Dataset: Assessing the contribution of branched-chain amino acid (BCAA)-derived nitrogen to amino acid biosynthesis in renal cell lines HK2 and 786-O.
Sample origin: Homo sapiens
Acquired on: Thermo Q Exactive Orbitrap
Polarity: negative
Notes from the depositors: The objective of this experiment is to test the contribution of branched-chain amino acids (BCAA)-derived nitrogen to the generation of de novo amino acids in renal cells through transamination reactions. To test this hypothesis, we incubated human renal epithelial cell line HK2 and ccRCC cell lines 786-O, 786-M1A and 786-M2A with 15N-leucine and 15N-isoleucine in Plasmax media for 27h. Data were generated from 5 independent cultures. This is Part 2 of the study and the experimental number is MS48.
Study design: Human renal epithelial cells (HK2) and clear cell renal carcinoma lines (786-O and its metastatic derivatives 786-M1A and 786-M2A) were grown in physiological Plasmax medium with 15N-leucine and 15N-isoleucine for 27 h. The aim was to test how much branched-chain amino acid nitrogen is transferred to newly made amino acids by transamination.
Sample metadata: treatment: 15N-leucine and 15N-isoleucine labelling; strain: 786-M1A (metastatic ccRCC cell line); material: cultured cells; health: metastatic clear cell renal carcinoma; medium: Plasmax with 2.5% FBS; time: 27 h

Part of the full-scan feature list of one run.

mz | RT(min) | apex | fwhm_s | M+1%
96.969 | 8.19 | 6.9e5 | 5 | -
140.919 | 8.24 | 9.3e4 | 76 | -
129.092 | 8.26 | 6.0e5 | 9 | -
311.168 | 8.26 | 5.2e4 | 31 | -
377.982 | 8.26 | 5.2e4 | 47 | -
146.965 | 8.28 | 3.7e5 | 45 | -
219.186 | 8.28 | 9.3e4 | 83 | -
206.046 | 8.28 | 7.1e4 | 71 | -
252.883 | 8.32 | 1.5e5 | 96 | -
93.019 | 8.32 | 8.6e4 | 94 | -
138.019 | 8.34 | 6.4e5 | 15 | -
244.905 | 8.34 | 5.2e4 | 52 | -
325.183 | 8.34 | 4.9e4 | 23 | -
129.092 | 8.36 | 5.5e5 | 17 | -
95.980 | 8.36 | 3.6e5 | 57 | -
162.959 | 8.36 | 2.8e5 | 68 | -
80.917 | 8.36 | 1.7e5 | 56 | -
254.881 | 8.36 | 1.6e5 | 94 | -
400.867 | 8.36 | 1.1e5 | 47 | -
132.923 | 8.36 | 9.1e4 | 110 | -
292.891 | 8.36 | 8.6e4 | 61 | -
330.861 | 8.36 | 7.6e4 | 60 | -
262.907 | 8.36 | 5.6e4 | 52 | -
103.999 | 8.39 | 4.2e5 | 35 | -
334.895 | 8.39 | 1.9e5 | 55 | -
332.858 | 8.39 | 8.4e4 | 48 | -
277.050 | 8.39 | 6.5e4 | 28 | -
268.924 | 8.39 | 6.4e4 | 59 | -
250.036 | 8.39 | 5.0e4 | 34 | -
116.928 | 8.41 | 6.9e5 | 43 | -
170.996 | 8.41 | 3.9e5 | 46 | -
275.053 | 8.41 | 1.5e5 | 29 | -
188.939 | 8.41 | 1.4e5 | 68 | -
206.949 | 8.41 | 9.9e4 | 64 | -
302.072 | 8.41 | 8.9e4 | 36 | -
155.946 | 8.41 | 8.7e4 | 60 | -
109.052 | 8.41 | 7.4e4 | 59 | -
265.147 | 8.41 | 6.7e4 | 81 | -
174.961 | 8.41 | 6.3e4 | 52 | -
328.878 | 8.41 | 6.1e4 | 45 | -
